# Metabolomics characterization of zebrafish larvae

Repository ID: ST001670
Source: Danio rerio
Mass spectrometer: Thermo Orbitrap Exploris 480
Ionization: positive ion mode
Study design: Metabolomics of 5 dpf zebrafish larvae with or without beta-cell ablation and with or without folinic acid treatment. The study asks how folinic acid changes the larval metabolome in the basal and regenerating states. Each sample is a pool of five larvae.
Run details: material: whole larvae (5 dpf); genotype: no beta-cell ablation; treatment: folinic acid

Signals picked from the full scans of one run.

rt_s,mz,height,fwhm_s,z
412,158.012,1.4e5,49,-
412,133.061,7.2e5,5,-
412,149.080,4.5e5,6,-
412,280.090,2.2e5,5,-
412,241.082,1.8e5,5,-
412,158.129,1.8e5,15,-
412,292.053,1.1e5,5,-
412,277.097,1.1e5,4,-
412,147.115,9.9e4,4,-
413,389.203,3.2e5,5,1
413,219.134,2.2e5,7,-
413,288.112,1.8e5,5,-
413,413.142,1.4e5,5,-
413,130.086,1.1e5,7,-
413,169.036,9.0e4,5,-
413,228.129,8.0e4,5,-
414,189.123,5.2e5,7,-
414,203.139,4.9e5,8,1
414,311.098,3.7e5,5,-
414,306.081,3.6e5,5,-
414,224.092,2.1e5,7,-
414,119.081,2.0e5,2,-
414,92.110,1.1e5,5,-
414,199.144,8.9e4,7,-
414,186.112,8.9e4,5,-
414,404.145,7.7e4,4,-
414,477.238,7.7e4,5,-
414,124.024,1.5e5,35,-
414,307.177,1.4e5,4,-
414,175.071,1.1e5,4,-
414,306.049,9.7e4,18,-
414,186.039,8.2e4,3,-
415,335.132,7.3e5,6,-
415,110.071,3.5e5,3,-
415,475.276,3.0e5,5,1
415,167.069,1.9e5,7,-
415,317.230,1.4e5,17,-
415,357.114,1.1e5,4,-
415,176.075,1.0e5,7,-
415,151.075,9.3e4,4,-
415,175.062,8.7e4,6,-
415,168.102,8.1e4,3,-
416,177.078,6.5e5,7,-
416,142.035,2.3e5,49,-
416,224.125,1.7e5,3,-
416,461.261,1.5e5,4,-
416,353.120,1.5e5,3,-
416,385.183,1.3e5,4,-
416,120.066,8.6e4,6,-
416,371.084,7.7e4,8,-
416,431.250,6.9e5,6,1
416,256.141,2.6e5,3,-
416,316.162,1.7e5,2,-
416,334.128,1.7e5,9,-
416,498.243,1.5e5,5,-
416,385.134,1.3e5,5,-
416,242.051,1.3e5,11,-
416,374.228,1.1e5,13,-
416,204.085,8.6e4,4,-
416,204.028,8.3e4,3,-
417,160.097,7.8e5,4,1
417,363.153,2.5e5,4,-
417,95.060,1.1e5,11,-
417,360.213,1.0e5,5,-
418,236.043,3.9e5,5,-
418,82.053,3.7e5,9,-
418,216.081,1.7e5,4,-
418,148.043,1.5e5,6,-
418,395.168,1.5e5,3,-
418,378.136,1.1e5,3,-
418,199.999,1.0e5,10,-
418,154.097,9.9e4,3,-
418,427.156,8.9e4,3,-
418,140.002,4.2e5,49,-
418,278.065,2.3e5,5,-
418,574.288,2.3e5,7,-
418,244.093,2.1e5,5,-
418,296.055,1.4e5,6,-
418,222.098,1.4e5,8,-
418,242.186,1.0e5,9,-
418,503.193,9.6e4,7,-
418,292.045,8.0e4,5,-
418,102.037,7.9e4,3,-
419,181.028,6.1e5,50,-
419,276.071,5.8e5,7,-
419,437.189,5.6e5,3,1
419,196.083,4.0e5,5,-
419,280.078,3.9e5,5,-
419,210.062,3.2e5,5,-
419,241.106,2.8e5,4,-
419,417.135,2.7e5,5,-
419,194.067,2.7e5,6,-
419,260.076,1.8e5,5,-
419,501.193,1.7e5,3,-
419,329.182,9.4e4,7,-
419,439.118,8.8e4,5,-
419,158.118,8.4e4,9,-
419,433.114,8.1e4,3,-
420,208.047,6.6e5,5,-
420,116.107,3.3e5,5,-
420,379.170,1.1e5,3,-
420,156.072,5.0e5,8,-
420,247.058,3.7e5,5,-
420,232.049,1.0e5,6,-
420,738.350,8.4e4,4,-
421,119.084,6.0e5,7,-
421,450.133,2.2e5,7,-
421,102.055,1.2e5,7,-
421,179.064,1.2e5,54,-
422,156.042,5.5e5,8,-
422,233.186,3.6e5,4,-
422,287.061,1.3e5,5,-
422,151.058,1.3e5,7,-
422,176.092,8.4e4,3,-
422,236.163,4.0e5,5,-
422,407.119,1.5e5,4,-
422,216.054,1.3e5,5,-
422,200.077,1.2e5,5,-
422,414.140,1.1e5,5,-
422,457.266,1.0e5,7,-
423,261.181,6.2e5,5,1
423,273.121,1.6e5,5,-
424,120.090,6.7e5,7,-
424,295.129,3.5e5,9,-
424,162.076,2.5e5,6,-
424,183.061,2.3e5,48,-
424,118.110,1.2e5,3,-
424,424.120,8.5e4,5,-
424,123.055,8.1e4,16,-
424,346.055,1.2e5,13,-
424,249.181,1.0e5,5,-
424,371.084,8.0e4,5,-
425,149.060,3.7e5,7,-
425,74.096,2.7e5,58,-
425,153.055,2.7e5,6,-
425,286.107,1.2e5,7,-
426,296.084,5.8e5,3,-
426,839.187,4.0e5,4,-
426,236.043,3.7e5,4,-
426,264.072,2.2e5,6,-
426,512.308,2.0e5,5,-
426,280.049,1.5e5,4,-
426,335.092,1.3e5,7,-
426,389.121,9.9e4,4,-
426,406.111,8.3e4,3,-
427,183.079,5.5e5,7,-
427,192.109,4.1e5,5,-
427,95.049,1.4e5,3,-
427,838.184,1.4e5,3,-
427,94.045,1.2e5,9,-
427,166.054,1.1e5,5,-
427,154.072,1.1e5,4,-
427,201.095,1.0e5,3,-
427,191.105,9.4e4,4,-
427,262.165,8.2e5,5,-
427,840.189,7.2e5,5,-
427,361.140,4.0e5,3,-
427,198.106,3.7e5,4,-
427,82.052,3.6e5,4,-
427,150.112,2.7e5,5,-
427,223.108,2.2e5,5,-
427,352.103,2.1e5,7,-
427,193.073,1.9e5,5,-
427,206.081,1.5e5,5,-
427,91.054,1.5e5,5,-
427,198.065,1.4e5,5,-
427,305.098,1.4e5,5,-
427,329.065,1.3e5,5,-
427,158.129,1.1e5,5,-
427,199.144,1.0e5,5,-
427,164.071,1.0e5,6,-
427,177.055,1.0e5,7,-
427,95.060,9.4e4,5,-
428,107.049,1.4e5,3,-
428,360.213,8.4e4,7,-
429,143.049,7.5e5,6,-
429,557.126,6.9e5,4,1
429,148.004,3.9e5,6,-
429,682.140,3.8e5,4,1
429,807.155,2.6e5,3,-
429,334.140,2.4e5,6,-
429,332.182,1.9e5,7,-
429,398.034,1.8e5,5,-
429,300.108,1.8e5,9,-
429,127.021,1.3e5,3,-
429,413.998,8.8e4,3,-
429,281.113,3.7e5,6,-
429,158.154,3.7e5,5,-
429,523.048,1.9e5,4,-
429,174.113,1.9e5,7,-
429,387.036,1.8e5,4,-
429,501.066,1.5e5,3,-
429,253.118,1.0e5,6,-
429,200.023,8.3e4,7,-
430,239.106,5.4e5,7,-
430,376.051,1.9e5,3,-
430,302.211,1.4e5,10,-
430,822.229,1.3e5,4,-
430,177.078,8.4e4,6,-
431,249.115,5.5e5,4,-
431,795.170,4.7e5,5,-
431,273.145,3.2e5,5,-
431,378.134,2.3e5,4,-
431,552.105,2.2e5,3,-
431,564.231,2.0e5,4,-
431,163.133,2.0e5,169,-
431,205.120,2.0e5,4,-
431,205.071,1.9e5,5,-
431,562.251,1.4e5,3,-
431,243.134,1.4e5,4,-
431,493.131,1.3e5,3,-
431,316.187,1.3e5,4,-
431,794.165,1.3e5,5,-
431,391.158,1.2e5,3,-
431,152.057,1.2e5,12,-
431,277.103,1.0e5,3,-
431,821.227,9.7e4,4,-
431,233.077,9.4e4,3,-
431,198.037,9.1e4,4,-
431,786.165,8.2e4,3,-
431,359.124,8.1e4,9,-
431,247.167,7.9e4,12,-
431,241.102,7.8e4,3,-
431,85.029,7.7e4,5,-
431,319.100,4.7e5,4,-
431,176.055,3.7e5,4,-
431,555.824,3.3e5,3,2
431,260.161,3.1e5,8,-
431,358.136,2.7e5,3,-
431,263.087,2.6e5,3,-
431,301.090,2.6e5,3,-
431,122.093,2.3e5,5,-
431,279.157,2.1e5,5,-
431,156.032,2.0e5,5,-
431,76.088,1.9e5,7,-
431,252.073,1.8e5,3,-
431,304.114,1.2e5,3,-
431,478.157,1.1e5,4,-
431,126.104,8.6e4,5,-
432,475.240,6.5e5,4,-
432,206.066,2.8e5,5,-
432,374.131,2.7e5,3,-
432,384.115,2.2e5,3,-
432,457.112,1.4e5,5,-
432,377.242,1.2e5,7,-
432,178.059,1.1e5,5,-
432,360.126,1.1e5,4,-
432,343.161,1.0e5,4,-
432,215.018,1.0e5,3,-
432,327.130,1.0e5,3,-
432,118.094,9.4e4,3,-
432,355.011,9.1e4,3,-
432,548.817,8.8e4,4,-
433,199.044,8.2e5,4,-
433,364.129,6.8e5,3,-
433,134.056,6.7e5,5,-
433,347.094,6.2e5,4,-
433,141.066,5.4e5,10,-
433,229.105,4.3e5,7,-
433,788.367,3.1e5,3,1
433,233.150,2.9e5,5,-
433,175.108,2.9e5,5,-
433,302.121,2.7e5,3,-
433,555.277,2.6e5,5,-
433,344.182,2.1e5,7,-
433,197.078,2.0e5,5,-
433,802.383,2.0e5,3,1
433,363.126,1.5e5,3,-
433,117.030,1.4e5,5,-
433,530.246,1.4e5,3,-
433,346.090,1.3e5,4,-
433,523.164,1.3e5,3,-
433,304.010,1.3e5,6,-
433,346.197,1.1e5,9,-
433,501.229,1.1e5,3,-
433,74.024,9.8e4,5,-
433,201.123,9.2e4,11,-
433,557.151,8.5e4,5,-
433,288.142,6.6e5,3,-
433,679.345,6.3e5,3,-
433,458.225,6.0e5,5,1
433,311.124,5.5e5,4,1
433,305.098,4.8e5,3,-
433,138.055,4.4e5,6,-
433,213.123,3.5e5,6,1
433,378.205,3.4e5,4,-
433,390.187,3.3e5,4,-
433,678.342,2.7e5,3,-
433,461.224,2.5e5,3,1
433,703.168,2.4e5,3,-
433,318.166,2.3e5,6,-
433,372.151,2.1e5,3,-
433,292.125,2.0e5,3,-
433,546.277,1.9e5,3,1
433,473.224,1.9e5,4,-
433,279.101,1.7e5,5,-
433,401.061,1.4e5,4,-
433,367.128,1.0e5,3,-
433,184.125,9.9e4,4,-
433,377.202,8.2e4,3,-
433,377.142,7.9e4,5,-
433,287.138,7.8e4,3,-
434,310.113,3.5e5,4,-
434,274.176,3.2e5,4,-
434,304.137,2.9e5,4,-
434,556.260,2.6e5,5,1
434,274.092,1.8e5,4,-
434,229.118,1.8e5,7,-
434,292.103,1.4e5,3,-
434,587.267,1.4e5,4,-
434,376.172,1.2e5,7,-
434,550.242,1.2e5,4,-
434,677.338,1.2e5,3,-
434,604.283,1.0e5,3,-
434,842.426,1.0e5,5,-
434,420.162,9.2e4,3,-
434,539.319,9.2e4,5,-
435,81.045,7.5e5,3,-
435,121.081,3.8e5,6,-
435,551.245,3.5e5,4,-
435,362.193,3.4e5,4,-
435,358.197,3.2e5,7,1
435,723.153,2.7e5,3,-
435,190.107,2.5e5,4,-
435,187.108,2.4e5,5,-
435,75.076,2.1e5,6,-
435,343.198,1.7e5,6,-
435,195.100,1.7e5,5,-
435,361.082,1.5e5,4,-
435,146.076,1.4e5,4,-
435,210.062,1.2e5,4,-
435,215.103,1.1e5,3,-
435,725.168,1.0e5,3,-
435,365.093,1.0e5,3,-
435,144.066,9.7e4,3,-
435,375.115,8.8e4,3,-
435,346.111,8.1e4,5,-
435,395.144,8.1e5,4,-
435,186.076,6.2e5,5,1
435,628.137,5.9e5,4,-
435,383.122,3.8e5,4,-
435,173.021,3.7e5,4,-
435,625.116,3.4e5,4,1
435,213.111,2.5e5,5,-
435,393.137,2.3e5,4,-
435,394.140,2.2e5,4,-
435,176.031,2.2e5,5,-
435,627.135,1.9e5,4,-
435,362.156,1.7e5,3,-
435,630.071,1.3e5,4,-
435,398.141,1.3e5,3,-
435,213.160,1.2e5,5,-
435,302.171,9.9e4,7,-
435,168.066,8.8e4,5,-
435,645.163,8.4e4,3,-
435,391.182,8.2e4,3,-
436,214.163,6.4e5,5,-
436,414.127,3.7e5,4,1
436,453.235,3.2e5,4,-
436,265.085,3.1e5,4,1
436,336.135,2.7e5,3,-
436,98.984,2.5e5,5,-
436,184.027,2.3e5,3,-
436,174.015,2.3e5,4,-
436,227.103,2.2e5,4,-
436,532.262,2.0e5,4,-
436,176.113,2.0e5,3,-
436,297.108,1.8e5,4,-
436,85.076,1.5e5,4,-
436,378.178,1.4e5,3,-
436,134.118,1.3e5,9,-
436,130.086,1.1e5,13,-
436,334.161,9.9e4,6,-
437,261.091,7.3e5,4,-
437,379.181,6.2e5,4,-
437,227.167,4.7e5,4,-
437,324.059,4.4e5,4,-
437,615.155,4.3e5,4,1
437,375.188,4.1e5,4,1
437,276.144,3.5e5,5,-
437,89.055,3.0e5,2,-
437,414.235,2.2e5,4,-
437,262.086,2.0e5,5,-
437,204.098,1.7e5,3,-
437,272.160,1.7e5,5,-
437,248.113,1.5e5,3,-
437,191.103,1.3e5,3,-
437,471.149,1.3e5,3,-
437,231.098,1.3e5,4,-
437,415.058,1.3e5,5,-
437,432.085,1.2e5,4,-
437,284.080,1.0e5,3,-
437,260.087,1.0e5,3,-
437,548.257,8.9e4,4,-
437,452.231,8.7e4,3,-
437,568.138,8.0e4,3,-
437,157.097,8.0e4,5,-
437,542.311,7.8e4,3,-
437,299.100,7.5e5,4,-
437,246.145,5.9e5,5,-
